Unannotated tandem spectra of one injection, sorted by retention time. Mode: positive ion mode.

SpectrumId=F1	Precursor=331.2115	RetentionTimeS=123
149.0575 1.00
105.0343 0.50
329.1912 0.32
331.2086 0.21
313.2085 0.13
150.0679 0.10
180.9602 0.08
286.1877 0.08
155.9766 0.07
287.9745 0.07
80.9477 0.06
228.8925 0.06

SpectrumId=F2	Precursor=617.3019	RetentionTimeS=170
191.1156 1.00
540.0138 0.95
393.9651 0.56
120.0776 0.56
276.1339 0.54
558.0190 0.49
143.1186 0.49
455.9863 0.43
219.1088 0.42
478.0009 0.41
476.0011 0.40
531.2599 0.39
413.9806 0.38
186.0830 0.37
350.1762 0.36
102.0562 0.35
334.2025 0.35
220.1129 0.34
156.0788 0.34
246.1099 0.33
555.2711 0.32
555.6656 0.32
466.9128 0.31
331.9605 0.31
225.0945 0.31
544.7560 0.31
211.0095 0.31
219.0758 0.31
158.0910 0.30
166.1001 0.30
615.3284 0.30
272.9632 0.29
142.0741 0.29
301.1333 0.29
421.1689 0.28
192.1277 0.27

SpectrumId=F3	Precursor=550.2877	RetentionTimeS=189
229.1551 1.00
550.2896 0.79
185.0945 0.52
326.2086 0.45
322.1395 0.39
207.0771 0.37
294.1454 0.34
213.0876 0.26
225.0849 0.19
168.0622 0.12
196.0580 0.11
179.0807 0.11
248.1470 0.11
323.1459 0.10
433.2073 0.09
186.0959 0.09
504.2790 0.09
137.0725 0.08
230.1559 0.08
276.1280 0.08
167.0793 0.08
156.0750 0.07
140.0680 0.07
151.0840 0.07
441.2294 0.07
407.2280 0.06
187.1065 0.06
419.1979 0.06
187.1478 0.06
141.0749 0.06
82.0641 0.06
232.1171 0.05
295.1464 0.05
437.7126 0.05
522.6523 0.05
429.2867 0.05

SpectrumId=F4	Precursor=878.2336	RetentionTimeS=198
536.1172 1.00
392.0744 0.85
878.2320 0.83
698.1710 0.68
860.2248 0.38
537.1208 0.29
699.1656 0.20
393.0787 0.18
861.2347 0.16
374.0532 0.14
818.2143 0.10
518.1118 0.09
538.1288 0.08
348.1033 0.08
700.1754 0.07
716.1810 0.06
375.0663 0.05
116.0730 0.05
862.2410 0.05
681.1642 0.05
587.5895 0.05
392.1418 0.05
195.1046 0.05
394.0739 0.05
115.0872 0.04
632.5761 0.04
647.6616 0.04
525.0093 0.04
857.8774 0.04
390.0434 0.04
758.2170 0.04
621.3796 0.04
631.1680 0.04
699.1141 0.04
710.0021 0.04
536.2070 0.04

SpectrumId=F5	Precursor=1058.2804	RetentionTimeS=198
408.0534 1.00
714.1488 0.53
876.2020 0.33
1058.2780 0.31
409.0540 0.27
552.0956 0.26
1056.2643 0.25
390.0435 0.24
553.1009 0.18
715.1572 0.18
348.0862 0.14
877.2004 0.11
716.1517 0.11
410.0575 0.07
732.1638 0.06
374.0616 0.05
1038.2393 0.04
570.0974 0.04
1040.2628 0.04
878.2166 0.04
145.0529 0.04
858.1956 0.03
391.0455 0.03
571.1096 0.03
534.0858 0.03
552.1788 0.03
879.2070 0.03
894.2225 0.02
734.1600 0.02
392.0390 0.02
555.0828 0.02
760.1497 0.02
717.1473 0.02
408.1522 0.02
554.0930 0.02
733.1721 0.02

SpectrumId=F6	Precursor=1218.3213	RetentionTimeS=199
714.1479 1.00
876.1989 0.50
1218.3193 0.41
390.0441 0.27
715.1544 0.25
552.0951 0.25
877.2057 0.21
1038.2532 0.14
534.0864 0.14
716.1530 0.11
408.0557 0.11
1039.2543 0.09
391.0473 0.07
553.0974 0.07
535.0871 0.05
878.2095 0.04
696.1393 0.04
1200.3038 0.04
536.1006 0.03
1040.2662 0.03
858.1840 0.02
570.1051 0.02
554.0971 0.02
879.2025 0.02
1201.3066 0.02
409.0598 0.02
697.1505 0.02
1041.2543 0.02
840.1718 0.02
1200.3945 0.02
374.0671 0.02
732.1720 0.01
717.1504 0.01
571.1179 0.01
1002.2459 0.01
1202.3137 0.01

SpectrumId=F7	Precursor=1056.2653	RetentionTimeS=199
714.1503 1.00
1056.2629 0.54
408.0531 0.40
390.0413 0.28
876.2038 0.27
715.1581 0.25
552.0970 0.22
409.0581 0.18
1038.2599 0.13
535.0848 0.11
570.1082 0.10
391.0496 0.09
716.1549 0.09
877.2107 0.08
553.0909 0.08
534.0741 0.07
554.1028 0.05
1039.2664 0.05
410.0458 0.04
571.1024 0.04
894.2117 0.04
717.1434 0.03
878.2286 0.03
393.0473 0.03
886.2986 0.03
570.1577 0.03
732.1374 0.03
374.0669 0.03
572.1059 0.03
272.8644 0.03
436.3383 0.02
448.5458 0.02
179.0734 0.02
917.5226 0.02
816.2720 0.02
229.0923 0.02

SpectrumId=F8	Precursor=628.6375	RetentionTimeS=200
390.0443 1.00
348.0943 0.11
391.0493 0.10
423.0734 0.09
123.0454 0.08
527.1528 0.08
129.0677 0.08
149.0054 0.08
397.0564 0.08
533.0538 0.08
355.0818 0.07
531.8765 0.07
183.1068 0.07
304.0493 0.07
375.0610 0.07
252.0048 0.07
130.0674 0.07
142.0732 0.06
398.1604 0.06
445.0750 0.06
458.2420 0.06
392.2113 0.06
475.9941 0.06
155.0754 0.06
385.2046 0.06
488.0820 0.06
126.9898 0.06
256.0904 0.06
374.0644 0.06
457.2047 0.06
550.4476 0.06
427.1346 0.06
229.1172 0.05
364.0686 0.05
563.1548 0.05
569.1570 0.05

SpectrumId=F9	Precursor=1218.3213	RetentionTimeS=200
714.1456 1.00
876.2012 0.39
390.0381 0.38
1218.3180 0.34
534.0901 0.32
715.1501 0.31
552.1001 0.23
1038.2618 0.22
1039.2606 0.14
716.1522 0.10
878.2380 0.10
535.0922 0.10
391.0474 0.08
858.6174 0.08
1132.6287 0.08
408.0568 0.08
691.9228 0.07
1100.7268 0.07
714.2228 0.07
918.2058 0.07
293.1418 0.07
374.0614 0.06
858.2138 0.06
1106.8320 0.06
170.1225 0.06
894.1885 0.06
1043.2107 0.06
474.0594 0.06
553.0868 0.05
654.1467 0.05
876.0695 0.05
1040.2350 0.05
714.0477 0.05
877.1984 0.05
1201.3278 0.05
1041.2178 0.05

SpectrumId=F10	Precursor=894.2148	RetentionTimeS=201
408.0532 1.00
894.2112 0.35
409.0559 0.20
552.0946 0.15
714.1469 0.13
348.0867 0.13
390.0427 0.09
876.2041 0.07
410.0555 0.06
715.1549 0.05
553.0961 0.04
374.0649 0.04
877.2114 0.02
349.0887 0.02
391.0454 0.02
732.1565 0.02
716.1478 0.02
411.0556 0.01
878.2191 0.01

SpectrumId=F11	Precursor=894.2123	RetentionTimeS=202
408.0531 1.00
894.2110 0.28
409.0566 0.22
552.0954 0.17
348.0866 0.14
390.0439 0.12
714.1492 0.11
410.0535 0.06
374.0643 0.06
715.1520 0.05
876.1993 0.05
553.1006 0.04
391.0439 0.03
877.2015 0.02
349.0907 0.02
145.0478 0.02
732.1599 0.02
554.1029 0.01
716.1530 0.01
570.1070 0.01
878.1968 0.01
375.0704 0.01

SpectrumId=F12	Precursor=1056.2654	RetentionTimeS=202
714.1469 1.00
1056.2633 0.63
390.0422 0.42
876.2021 0.37
715.1512 0.31
534.0844 0.29
552.0961 0.25
877.2034 0.16
408.0536 0.13
716.1541 0.13
391.0466 0.10
1038.2534 0.08
535.0891 0.07
553.1024 0.07
878.2048 0.05
696.1413 0.04
1039.2599 0.03
536.0836 0.02
554.1014 0.02
392.0488 0.02
858.1918 0.02
409.0551 0.02
374.0693 0.02
570.1056 0.02
697.1401 0.01
879.1996 0.01
717.1592 0.01
840.1864 0.01
410.0514 0.01
1040.2618 0.01

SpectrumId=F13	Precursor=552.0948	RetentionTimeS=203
390.0437 1.00
391.0441 0.44
374.0667 0.31
552.0893 0.22
392.0451 0.16
348.0830 0.15
288.9995 0.14
130.0869 0.13
136.0744 0.13
408.0503 0.10
393.0484 0.10
349.0885 0.09
321.0274 0.09
201.0170 0.09
185.0894 0.08
179.0648 0.08
243.0437 0.07
289.1433 0.07
501.7014 0.07
410.0490 0.07
97.0677 0.07
507.1651 0.07
116.0509 0.07
373.1613 0.07
260.0395 0.07
287.1081 0.07
346.0583 0.07
148.0585 0.07
101.0890 0.06
192.0638 0.06
213.0859 0.06
534.6821 0.06
262.0800 0.06
294.0047 0.06
340.0607 0.06
359.0244 0.06

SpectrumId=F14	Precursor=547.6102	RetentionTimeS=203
390.0425 1.00
391.0431 0.25
321.0503 0.12
243.0137 0.08
392.0407 0.08
423.0829 0.07
261.0255 0.07
467.1046 0.06
275.0444 0.06
363.0553 0.05
279.0398 0.05
339.0584 0.05
441.0838 0.05
239.0478 0.04
545.1251 0.04
408.0476 0.04
291.0527 0.04
297.0520 0.04
453.0938 0.04
488.6755 0.03
182.9990 0.03
219.0231 0.03
110.0705 0.03
348.0799 0.03
424.0854 0.03
317.1451 0.03
525.1415 0.03
362.0413 0.03
149.0617 0.03
213.1133 0.03
395.1834 0.03
429.1998 0.03
502.2583 0.03
484.2205 0.02
513.2031 0.02
300.0392 0.02

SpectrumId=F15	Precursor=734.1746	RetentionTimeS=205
408.0532 1.00
348.0858 0.37
734.1733 0.22
409.0562 0.21
374.0653 0.16
390.0409 0.10
552.0945 0.09
349.0898 0.06
410.0578 0.06
732.1578 0.05
375.0689 0.04
553.1041 0.02
391.0456 0.02
411.0583 0.02

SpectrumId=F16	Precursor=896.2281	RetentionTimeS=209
714.1478 1.00
390.0432 0.82
896.2272 0.61
534.0881 0.42
552.0967 0.34
715.1497 0.32
408.0520 0.29
391.0445 0.16
553.0999 0.12
535.0880 0.12
716.1547 0.11
409.0546 0.08
374.0620 0.08
348.0844 0.08
696.1469 0.07
554.1003 0.07
894.2196 0.06
392.0452 0.05
536.0897 0.04
410.0744 0.03
460.0526 0.03
697.1516 0.03
349.0871 0.03
555.1049 0.03
678.1201 0.02
375.0633 0.02
277.1418 0.02
490.0909 0.02
877.2230 0.02
390.1202 0.02
534.0223 0.02
773.1255 0.02
552.2629 0.02
622.0386 0.02
424.0692 0.02
302.0959 0.02

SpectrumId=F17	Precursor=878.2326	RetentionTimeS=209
698.1724 1.00
536.1177 0.79
878.2357 0.53
537.1248 0.24
699.1853 0.22
860.2354 0.10
374.0607 0.09
311.1351 0.09
741.2471 0.07
538.5884 0.06
545.1525 0.06
145.0505 0.06
876.4240 0.06
189.0847 0.06
312.1433 0.06
607.3044 0.06
503.1292 0.06
343.1650 0.06
861.2302 0.06
562.3065 0.06
613.2613 0.06
680.1569 0.06
701.1844 0.05
704.1482 0.05
518.1066 0.05
696.2451 0.05
198.1073 0.05
209.0852 0.05
655.6736 0.05
307.2098 0.05
392.0950 0.05
717.1928 0.05
743.8109 0.05
493.4756 0.05
416.1565 0.05
818.2148 0.05

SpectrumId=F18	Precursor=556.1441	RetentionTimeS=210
392.0774 1.00
556.1446 0.48
348.0854 0.45
374.0642 0.33
393.0779 0.26
349.0887 0.06
375.0738 0.05
136.0741 0.03
457.1180 0.03
350.0891 0.03
381.0490 0.03
226.0794 0.03
297.0296 0.03
132.0814 0.03
376.0747 0.03
302.1487 0.03
427.2416 0.02
410.1174 0.02
267.0750 0.02
461.2368 0.02
193.0848 0.02
247.0944 0.02
372.6870 0.02
527.0602 0.02
302.0840 0.02
363.9747 0.02
330.9923 0.02
173.0935 0.02
196.1497 0.02
383.1617 0.02
225.0887 0.02
392.0298 0.02
350.3371 0.02
386.1760 0.02
405.1526 0.02
182.1404 0.02

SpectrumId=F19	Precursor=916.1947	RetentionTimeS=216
916.1882 1.00
509.1490 0.38
527.1600 0.21
367.1232 0.08
412.0170 0.08
602.1363 0.08
514.7578 0.07
713.3469 0.07
465.9302 0.07
508.1003 0.07
762.7455 0.07
431.2322 0.07
258.1424 0.07
405.0909 0.07
535.2630 0.07
605.6381 0.07
264.1146 0.06
618.2505 0.06
189.0494 0.06
820.1186 0.06
746.9356 0.06
217.1140 0.06
511.1721 0.06
667.7341 0.06
189.1302 0.06
353.1842 0.06
408.0519 0.06
715.2067 0.06
913.8083 0.06
180.0661 0.06
201.1223 0.06
335.1464 0.06
707.2012 0.06
231.0868 0.05
391.0476 0.05
608.1588 0.05

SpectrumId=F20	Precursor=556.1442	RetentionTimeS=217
556.1434 1.00
374.0648 0.82
392.0760 0.73
348.0850 0.48
393.0803 0.23
375.0678 0.15
349.0859 0.09
394.0804 0.08
390.0428 0.05
554.1275 0.05
350.0912 0.04
553.1022 0.04
538.1446 0.03
373.1486 0.02
391.0460 0.02
201.1209 0.02
118.0924 0.02
491.0154 0.02
494.1119 0.02
181.0650 0.02
120.0773 0.02
206.1157 0.02
281.2272 0.02
217.1436 0.02
317.1437 0.02
392.2702 0.02
116.0806 0.02
372.0852 0.02
393.1504 0.02
401.1460 0.02
159.0954 0.02
164.0807 0.01
167.0242 0.01
360.1148 0.01
245.1134 0.01
182.0594 0.01

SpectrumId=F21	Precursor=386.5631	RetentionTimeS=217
158.9940 1.00
134.9955 0.79
211.1524 0.56
221.0278 0.54
193.9252 0.51
311.1393 0.50
158.0068 0.50
98.9768 0.49
124.0410 0.48
313.1983 0.48
257.0551 0.47
176.0781 0.44
254.9152 0.44
161.0766 0.44
289.0614 0.43
249.0264 0.42
174.9664 0.42
358.0638 0.41
247.0425 0.41
161.0078 0.41
195.0253 0.40
349.0877 0.40
269.1234 0.39
281.0520 0.39
238.9169 0.38
345.0413 0.38
111.0426 0.37
168.9767 0.36
177.0065 0.35
337.3134 0.35
197.1004 0.34
203.0222 0.34
209.0345 0.34
222.0407 0.34
352.1673 0.33
277.0528 0.33

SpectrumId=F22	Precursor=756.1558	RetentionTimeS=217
756.1570 1.00
349.1120 0.44
367.1243 0.24
390.0463 0.16
205.0694 0.11
247.0801 0.09
622.0292 0.09
187.1451 0.08
289.0905 0.07
369.1274 0.07
625.7732 0.07
391.0427 0.07
412.0251 0.07
368.1163 0.06
674.4186 0.06
532.2141 0.06
323.0782 0.06
370.0735 0.06
431.0446 0.06
573.2554 0.06
401.0528 0.06
245.1118 0.06
201.0875 0.06
290.1296 0.05
216.0765 0.05
687.0167 0.05
202.0147 0.05
383.0907 0.05
720.1559 0.05
113.0553 0.05
269.1068 0.05
620.0461 0.05
213.0794 0.05
467.0791 0.05
345.1409 0.05
359.2298 0.05

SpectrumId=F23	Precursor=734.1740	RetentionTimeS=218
390.0426 1.00
408.0526 0.72
734.1705 0.42
348.0873 0.30
374.0635 0.28
391.0463 0.25
552.0967 0.21
409.0562 0.16
410.0501 0.08
534.0826 0.08
349.0858 0.07
375.0714 0.07
553.0948 0.07
392.0442 0.05
732.1570 0.04
86.0991 0.03
554.0927 0.03
376.0767 0.03
535.0885 0.03
85.0141 0.02
731.3248 0.02
302.0868 0.02
474.0667 0.02
715.1655 0.02
161.0262 0.02
357.2125 0.02
393.0899 0.02
389.9612 0.02
138.0507 0.02
584.9250 0.02
110.0615 0.02
284.1956 0.02
193.9909 0.01
216.0632 0.01
136.0896 0.01
495.1902 0.01

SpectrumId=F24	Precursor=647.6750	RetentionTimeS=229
333.0629 1.00
337.1028 0.43
335.0611 0.30
334.0654 0.26
338.1096 0.05
235.1189 0.04
337.0445 0.04
333.2720 0.03
330.1730 0.03
599.8367 0.03
187.0755 0.02
339.1095 0.02
562.6728 0.02
185.0671 0.02
390.0402 0.02
406.0892 0.02
622.0205 0.02
212.0210 0.02
539.1567 0.02
142.0579 0.02
590.2172 0.02
415.6521 0.02
567.1005 0.02
587.3107 0.02
281.1312 0.02
328.8599 0.02
309.1623 0.02
424.9855 0.02
275.0035 0.02
549.9445 0.02
234.1080 0.02
336.0627 0.02
341.6749 0.02
633.1993 0.02
463.5203 0.02
515.7671 0.02

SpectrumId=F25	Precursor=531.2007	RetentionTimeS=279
142.9379 1.00
531.2014 0.38
160.9512 0.13
144.9350 0.10
510.3340 0.09
411.2514 0.08
220.1382 0.07
415.3213 0.07
459.2169 0.06
429.2705 0.06
240.1400 0.06
121.1052 0.06
431.2554 0.06
331.0642 0.06
185.1737 0.05
431.3134 0.05
473.6864 0.05
528.2375 0.05
141.0670 0.05
499.2526 0.05
396.1727 0.05
482.0290 0.05
349.1886 0.05
500.5825 0.05
144.0946 0.05
411.7373 0.05
204.0316 0.05
513.2646 0.05
199.0028 0.04
253.1992 0.04
156.1088 0.04
392.2658 0.04
244.1017 0.04
392.0339 0.04
463.2409 0.04
314.1855 0.04

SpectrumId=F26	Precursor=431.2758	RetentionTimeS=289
431.2724 1.00
387.2435 0.08
157.1052 0.07
202.0247 0.07
188.1484 0.07
154.0536 0.06
286.2273 0.06
161.0912 0.06
161.1330 0.06
191.0934 0.06
143.1183 0.05
105.0687 0.05
355.2524 0.05
135.0078 0.05
187.0045 0.05
159.1592 0.05
341.2326 0.05
229.0742 0.05
201.1564 0.05
147.1139 0.05
133.1108 0.05
119.0899 0.05
190.1652 0.05
279.1034 0.05
428.2548 0.05
357.2703 0.05
421.1494 0.05
233.1887 0.04
179.0178 0.04
174.1064 0.04
429.2479 0.04

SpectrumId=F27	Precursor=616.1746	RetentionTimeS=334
616.1759 1.00
557.1619 0.35
614.1866 0.10
555.1734 0.06
558.1672 0.05
498.1417 0.04
451.2724 0.04
574.2459 0.04
598.1962 0.03
344.9704 0.03
561.2913 0.03
466.8638 0.03
205.1582 0.03
539.1423 0.03
227.0724 0.03
224.1504 0.03
257.1953 0.03
348.8618 0.03
409.1590 0.03
239.1567 0.03
613.5843 0.03
545.2543 0.03
480.8182 0.02
137.0439 0.02
565.1117 0.02
171.1146 0.02
385.2270 0.02
329.1626 0.02
311.1851 0.02
312.1541 0.02
332.9391 0.02
558.0135 0.02
208.0450 0.02
356.0630 0.02
444.7314 0.02
555.2957 0.02

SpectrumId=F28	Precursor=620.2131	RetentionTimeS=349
540.0060 1.00
477.9879 0.33
558.0184 0.27
620.2058 0.22
393.9704 0.20
475.9976 0.19
455.9898 0.18
413.9773 0.17
415.9734 0.11
331.9557 0.09
541.0095 0.07
353.9536 0.06
457.9812 0.05
351.9628 0.05
291.9384 0.05
373.9606 0.05
125.9924 0.05
349.9643 0.05
287.9508 0.05
274.9308 0.04
289.9437 0.04
395.9650 0.04
269.9359 0.04
333.9492 0.04
559.0203 0.04
561.2039 0.04
204.9755 0.04
411.9792 0.04
478.9830 0.04
416.9587 0.03
290.9285 0.03
329.9696 0.03
311.9477 0.03
602.0136 0.03
371.9709 0.03
191.9566 0.03

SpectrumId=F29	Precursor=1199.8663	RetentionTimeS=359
415.2807 1.00
433.2916 0.26
416.2843 0.23
807.5728 0.15
808.5749 0.07
434.2956 0.06
413.2643 0.05
417.2878 0.03
809.5811 0.02
414.2693 0.01
435.2974 0.01

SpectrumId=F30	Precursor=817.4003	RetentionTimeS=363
361.0376 1.00
817.4004 0.59
203.0169 0.25
815.3857 0.18
362.0405 0.15
241.0345 0.11
379.0607 0.07
181.0071 0.06
363.0385 0.06
359.0330 0.04
786.2449 0.04
184.0705 0.04
695.3994 0.04
377.0262 0.03
619.2725 0.03
242.1467 0.03
793.0831 0.03
397.0226 0.03
526.7877 0.03
140.0731 0.03
226.1172 0.03
628.5411 0.03
189.1612 0.03
203.1817 0.03
356.1014 0.03
611.0743 0.03
336.0242 0.03
200.9939 0.03
730.2587 0.03
162.9986 0.03
699.5730 0.03
612.0402 0.02
703.2986 0.02
173.1294 0.02
206.1928 0.02
303.0264 0.02

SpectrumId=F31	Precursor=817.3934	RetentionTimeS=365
815.3820 1.00
361.0385 0.77
817.3876 0.62
377.0326 0.51
359.0219 0.25
203.0129 0.19
378.0352 0.14
189.1614 0.10
184.0710 0.10
696.3898 0.09
199.0225 0.08
241.0310 0.08
560.9865 0.08
363.0459 0.08
315.0301 0.07
126.9981 0.07
99.0081 0.06
585.8568 0.06
527.3835 0.06
149.1297 0.06
413.2271 0.06
155.0780 0.06
301.0089 0.06
389.0491 0.06
157.1332 0.06
316.7784 0.05
462.3483 0.05
684.4720 0.05
394.3764 0.05
207.1080 0.05
239.0089 0.05
554.7198 0.05
261.1930 0.05
460.7249 0.05
621.8461 0.05
107.0848 0.05

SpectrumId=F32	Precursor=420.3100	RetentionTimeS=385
374.3081 1.00
420.3121 0.67
161.0591 0.57
149.0598 0.52
193.0498 0.49
164.0722 0.34
375.3060 0.32
376.3195 0.24
357.2774 0.22
175.0729 0.19
165.0525 0.16
189.0908 0.15
194.0479 0.14
151.0779 0.14
403.2866 0.13
361.2728 0.13
137.0600 0.13
123.0431 0.12
147.0409 0.12
175.0405 0.11
146.0572 0.10
163.0780 0.08
131.0463 0.08
203.1054 0.08
226.2502 0.08
377.3234 0.07
157.0593 0.07
203.0672 0.07
176.0394 0.07
189.0521 0.07
220.8824 0.07
163.0385 0.07
221.0858 0.07
222.0827 0.06
170.0450 0.06
195.0691 0.06

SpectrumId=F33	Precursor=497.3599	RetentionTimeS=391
497.3575 1.00
184.0712 0.33
124.9980 0.04
228.9028 0.03
104.1102 0.03
280.8064 0.03
358.8446 0.03
276.8759 0.03
340.9450 0.03
283.9747 0.03
219.1717 0.03
247.2020 0.03
457.3587 0.03
185.0826 0.03
263.1935 0.03
171.1350 0.03
221.0785 0.03
421.8975 0.03
201.1632 0.02
215.1750 0.02
250.8525 0.02

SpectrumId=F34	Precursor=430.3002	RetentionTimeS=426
324.3275 1.00
325.3283 0.44
366.2971 0.28
166.0546 0.13
271.2104 0.13
326.3331 0.11
161.1298 0.07
149.0090 0.07
367.3036 0.06
253.1910 0.05
135.1518 0.05
320.2998 0.05
410.3099 0.05
140.0109 0.05
358.2294 0.04
339.8061 0.04
102.0520 0.04
325.1858 0.04
413.3646 0.04
189.0102 0.04
197.1290 0.04
312.1673 0.04
372.8341 0.04
361.8572 0.04
267.1110 0.04
213.1568 0.04
315.0150 0.04
305.7754 0.03
327.2637 0.03
158.9912 0.03
136.0095 0.03
191.0609 0.03
105.0707 0.03
222.0831 0.03
159.0831 0.03
255.2079 0.03

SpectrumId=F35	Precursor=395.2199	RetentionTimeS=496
174.9883 1.00
189.0051 0.71
177.0068 0.38
148.9600 0.30
116.9790 0.28
173.0086 0.23
178.9998 0.23
149.0120 0.23
170.9930 0.23
167.0341 0.22
184.9841 0.22
367.1938 0.22
203.0205 0.21
191.0059 0.20
176.9869 0.19
199.0280 0.19
327.1586 0.18
365.1998 0.18
161.0098 0.18
118.9793 0.17
118.9642 0.17
193.0150 0.16
201.0219 0.16
156.9848 0.16
227.0624 0.15
183.0331 0.15
313.1628 0.15
158.9950 0.14
131.0000 0.13
140.9832 0.12
239.0508 0.12
181.0554 0.12
186.0168 0.12
158.9706 0.11
349.1880 0.11
157.0078 0.11

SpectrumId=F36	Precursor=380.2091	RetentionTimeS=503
189.0047 1.00
174.9889 0.68
185.0093 0.59
153.0229 0.45
130.9991 0.39
203.0204 0.36
167.0360 0.34
181.0523 0.32
199.0223 0.32
191.0003 0.29
176.9848 0.25
149.0069 0.23
355.1886 0.21
170.9962 0.20
241.0724 0.20
205.0168 0.17
171.0307 0.17
335.1655 0.17
139.0074 0.16
128.9832 0.16
211.0242 0.14
142.9995 0.14
183.0323 0.14
195.0664 0.13
217.0354 0.13
251.0729 0.13
259.0833 0.13
186.0145 0.12
281.0938 0.12
134.9958 0.12
211.0807 0.12
145.0168 0.11
201.0209 0.11
140.9878 0.11
144.9935 0.11
185.0469 0.11

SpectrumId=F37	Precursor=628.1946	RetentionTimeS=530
355.0699 1.00
299.0598 0.72
223.0654 0.50
225.0411 0.49
359.0292 0.36
356.0730 0.30
285.0086 0.29
357.0670 0.27
303.0243 0.26
286.0095 0.20
301.0600 0.18
266.9999 0.15
300.0604 0.15
224.0662 0.14
281.0519 0.13
207.0335 0.12
371.0981 0.12
167.0569 0.10
149.0453 0.09
429.0872 0.09
226.0455 0.09
361.0213 0.08
373.0765 0.08
268.9768 0.08
360.0233 0.08
374.0814 0.07
267.9964 0.07
430.0995 0.06
304.0228 0.06
372.1008 0.06
227.0341 0.05
358.0514 0.05
313.9230 0.04
279.2303 0.04
342.0150 0.04
355.1329 0.04

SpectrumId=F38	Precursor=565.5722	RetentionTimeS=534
310.3077 1.00
282.2766 0.74
299.3044 0.33
309.3288 0.27
283.2817 0.26
311.3103 0.23
281.2945 0.23
300.3062 0.16
327.3395 0.11
385.2252 0.07
222.1167 0.06
328.3280 0.06
425.1604 0.05
154.1010 0.05
432.6558 0.05
295.9861 0.05

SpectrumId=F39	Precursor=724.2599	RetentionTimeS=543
683.2339 1.00
685.2314 0.48
684.2355 0.40
686.2264 0.11
667.2028 0.06
701.2460 0.04
669.2034 0.04
627.1642 0.02
668.2062 0.02
415.1070 0.02
359.0456 0.02
549.2147 0.02
703.2460 0.01
449.1191 0.01
683.3589 0.01
279.1127 0.01
403.1227 0.01
284.8219 0.01
629.1746 0.01

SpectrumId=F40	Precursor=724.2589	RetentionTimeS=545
683.2311 1.00
685.2279 0.41
684.2347 0.29
686.2335 0.06
667.1968 0.06
669.1995 0.03
668.1994 0.03
627.1673 0.03
415.1066 0.02
359.0424 0.01
687.2429 0.01
670.2188 0.01
702.2468 0.01
629.1541 0.01
101.0700 0.01
399.0966 0.01
629.1884 0.01
628.1838 0.01
271.2011 0.01
184.0747 0.01
701.2449 0.01
349.0585 0.01
333.0301 0.01

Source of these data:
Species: Mus musculus
Acquired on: impact
This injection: health: colorectal cancer; extract: methanol-water (1:1); material: caecum tissue; method: C18 RP-UHPLC, Bruker Maxis Impact, positive ESI
Title: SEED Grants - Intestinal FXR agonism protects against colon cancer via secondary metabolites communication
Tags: SEED Grants, Mouse, GNPS, Metabolomics
